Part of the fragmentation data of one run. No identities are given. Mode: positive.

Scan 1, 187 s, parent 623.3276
137.061|3.5
389.251|59.6
390.257|14.1
461.272|100.0
462.277|30.2
551.315|12.8
623.325|55.5

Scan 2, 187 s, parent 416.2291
85.029|3.3
127.040|4.0
133.103|10.6
173.134|3.5
191.143|100.0
192.147|21.8
218.073|3.1
237.152|4.6
261.064|3.1
295.083|13.8

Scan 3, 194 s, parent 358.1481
75.997|4.8
80.948|5.0
81.071|5.5
90.977|7.6
106.050|5.6
106.066|23.4
155.033|9.4
206.930|15.5
211.060|26.0
224.943|26.1
250.920|6.1
252.134|6.3
255.084|50.8
311.146|100.0
312.152|13.6
313.129|6.7
336.890|8.6

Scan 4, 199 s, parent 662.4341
99.081|4.6
101.097|4.5
115.077|8.8
117.091|100.0
118.094|7.6
175.133|45.2
176.137|4.1
233.175|16.2
251.189|4.6
291.221|3.5
309.232|4.2
447.346|7.3
483.353|10.2
484.364|3.9

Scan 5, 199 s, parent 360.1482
81.071|3.5
85.029|4.4
121.102|3.8
122.028|5.9
125.061|3.6
127.040|3.1
145.051|4.0
151.113|4.9
153.056|3.0
153.093|4.8
179.108|4.5
181.087|3.6
183.065|100.0
184.070|6.1
188.920|3.6
206.931|6.4
211.134|3.3
224.943|11.7
239.127|56.9
240.134|6.9
356.866|3.0
360.152|5.5

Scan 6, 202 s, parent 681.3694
404.355|4.6
447.293|52.3
448.299|9.7
519.314|100.0
520.331|24.5
609.342|32.7
610.356|5.1
681.367|90.1

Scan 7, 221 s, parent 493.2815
89.889|5.6
90.977|8.6
184.170|100.0
185.175|9.7
194.997|5.8
220.938|6.8
251.073|6.1
265.090|23.3
363.383|5.6
493.285|86.2

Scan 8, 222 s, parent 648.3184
76.023|14.1
109.101|18.0
137.098|12.7
162.023|22.9
173.117|22.6
179.051|26.3
231.047|12.1
233.063|14.0
268.138|6.0
285.131|13.0
291.201|12.1
323.172|9.4
348.198|23.9
366.210|35.7
367.221|9.5
398.244|12.8
451.234|8.9
469.236|24.3
470.243|8.1
501.263|100.0
502.266|31.9
503.272|9.4

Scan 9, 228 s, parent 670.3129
121.066|9.3
201.057|9.3
265.086|12.7
292.077|6.7
293.080|24.1
294.089|7.4
307.096|42.3
308.104|7.0
323.097|6.9
325.071|4.1
325.107|100.0
326.110|25.4
351.087|38.9
352.095|8.7
462.190|45.4
463.192|15.1

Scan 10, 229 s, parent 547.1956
91.055|3.5
107.050|4.3
119.049|13.9
147.044|100.0
148.049|11.9
167.073|8.3
231.104|4.0
291.104|6.6
301.074|3.1
336.102|3.3
351.129|7.9
368.131|6.8
383.148|42.1
384.155|14.0

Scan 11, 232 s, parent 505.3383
91.055|9.9
92.058|1.8
104.942|2.2
109.029|1.8
121.066|9.3
166.050|47.0
190.824|1.8
201.216|1.9
221.048|8.9
222.051|2.3
473.746|2.1
505.335|100.0

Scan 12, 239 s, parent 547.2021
91.055|3.8
119.049|10.4
147.044|100.0
148.047|11.5
323.132|3.7
351.122|8.5
352.134|3.5
383.150|12.6
384.153|4.3

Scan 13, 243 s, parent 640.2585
201.021|10.5
240.068|6.2
255.034|6.4
268.064|6.9
312.049|55.4
330.066|10.2
333.176|8.0
344.151|6.5
346.044|5.7
351.191|37.4
369.200|6.5
385.178|10.4
511.222|11.9
640.256|100.0

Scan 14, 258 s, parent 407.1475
80.949|10.1
90.977|10.7
184.050|51.7
185.057|27.9
215.068|100.0
216.072|19.6

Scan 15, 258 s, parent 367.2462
81.070|4.1
90.977|15.1
112.943|3.8
161.099|3.8
181.087|3.5
199.023|11.0
202.110|4.2
216.825|3.7
220.937|4.2
232.930|4.4
290.226|5.6
321.135|7.5
367.245|100.0

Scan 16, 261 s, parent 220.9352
90.977|100.0
91.055|14.6
119.049|45.2
135.045|10.5
149.023|32.6
163.039|40.0
163.076|16.2
175.149|3.5
177.055|6.4
178.123|42.3

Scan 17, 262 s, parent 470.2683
102.092|3.6
105.071|16.8
117.070|3.5
133.065|33.3
140.070|3.0
161.060|100.0
162.065|4.3
193.086|39.9
194.091|3.7
278.190|40.6
279.197|4.3
311.773|3.1

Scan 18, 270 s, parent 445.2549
81.071|7.5
95.087|6.4
105.070|35.5
107.086|3.2
113.001|8.0
119.087|6.7
123.118|3.1
133.065|100.0
161.135|5.8
169.028|3.5
188.143|80.7
189.147|11.4
261.224|3.1
279.126|3.1
335.258|25.6
368.214|7.8

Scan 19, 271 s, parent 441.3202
90.978|19.3
232.931|9.9
250.943|5.9
441.320|100.0

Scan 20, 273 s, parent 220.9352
90.977|100.0
91.055|11.4
119.049|42.3
135.046|11.6
139.964|3.4
145.066|3.1
163.039|28.8
163.078|10.7
178.122|38.3
180.068|3.2

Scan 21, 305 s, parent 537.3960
136.054|0.7
537.393|100.0

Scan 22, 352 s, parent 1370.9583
327.078|5.3
383.141|21.0
384.144|5.3
439.203|52.7
440.207|16.0
495.266|100.0
496.269|36.7
497.273|4.9
551.328|45.8
552.332|18.9
607.391|41.9
608.395|20.6
663.454|54.5
664.457|28.7
665.460|4.7
708.514|4.2

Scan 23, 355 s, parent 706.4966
327.078|13.7
383.141|35.7
384.144|7.2
439.203|61.2
440.207|14.5
495.266|100.0
496.269|27.7
497.273|3.4
551.328|42.0
552.332|12.8
607.391|35.5
608.394|12.8
663.454|22.7
664.458|9.2

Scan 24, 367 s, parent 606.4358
89.061|10.6
117.092|9.1
121.103|9.7
147.046|15.0
149.098|10.0
189.127|20.8
190.126|15.0
197.084|12.2
217.122|56.3
233.129|16.0
235.133|25.9
258.149|80.3
259.153|15.8
276.159|100.0
277.163|23.2
322.165|47.0
336.180|33.6
364.183|11.7
434.291|60.6
435.293|20.0
494.316|8.1
606.437|39.5

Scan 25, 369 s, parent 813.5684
80.055|10.2
86.098|10.3
87.045|8.2
89.061|4.1
101.071|15.9
102.069|11.3
117.092|14.6
124.082|7.4
133.088|8.0
146.096|7.6
177.057|18.1
184.073|90.8
185.078|4.5
380.175|4.7
435.259|7.3
447.351|6.7
461.243|11.1
507.286|9.4
534.261|30.4
535.270|100.0
536.274|42.1
813.567|45.0

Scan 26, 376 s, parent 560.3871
81.071|5.5
137.864|3.1
145.029|24.8
177.055|100.0
233.046|3.5
251.050|4.9
297.795|3.7
307.109|23.3
363.172|36.7
364.177|3.4
419.234|20.4
420.244|4.9
429.263|4.2
448.655|3.2
475.298|7.9

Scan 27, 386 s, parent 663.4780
80.055|5.6
87.045|4.6
89.061|7.2
102.068|6.8
117.035|4.7
117.091|7.8
124.082|5.9
133.088|5.4
145.028|30.3
146.094|6.9
175.135|4.1
177.055|100.0
178.058|10.4
278.143|4.0
327.083|4.6
383.141|8.0
439.203|10.3
495.265|15.4
496.277|5.0
551.326|7.2
552.355|6.1
607.403|3.9

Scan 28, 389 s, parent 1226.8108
163.113|3.9
203.107|14.1
219.104|4.1
219.178|13.4
259.144|4.9
259.169|100.0
260.177|16.8

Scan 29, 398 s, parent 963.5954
81.071|12.6
83.086|2.9
85.029|10.4
91.040|8.0
95.087|14.2
97.029|8.5
97.102|2.3
109.102|4.1
127.040|3.5
163.151|2.3
220.166|2.4
271.219|2.0
303.982|2.1
347.098|3.3
405.144|10.5
521.305|20.4
522.319|3.4
561.915|2.4
683.361|55.4
684.367|21.7
761.880|2.5
963.599|100.0

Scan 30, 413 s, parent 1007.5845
85.029|3.3
95.086|3.1
146.983|5.2
347.101|3.3
405.139|5.7
421.137|3.7
521.317|9.7
659.376|11.4
672.252|3.2
673.487|3.1
683.364|19.3
684.370|8.1
939.603|100.0
940.605|62.7
941.596|17.2

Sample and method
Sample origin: Zea mays with Bacillus subtilis
Mass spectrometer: Q-Exactive
Preparation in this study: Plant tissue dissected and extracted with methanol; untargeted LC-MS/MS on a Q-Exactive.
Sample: extract: methanol; treatment: Bacillus subtilis inoculation; material: corn plant tissue
Dataset: Corn-Bacillus Interaction V
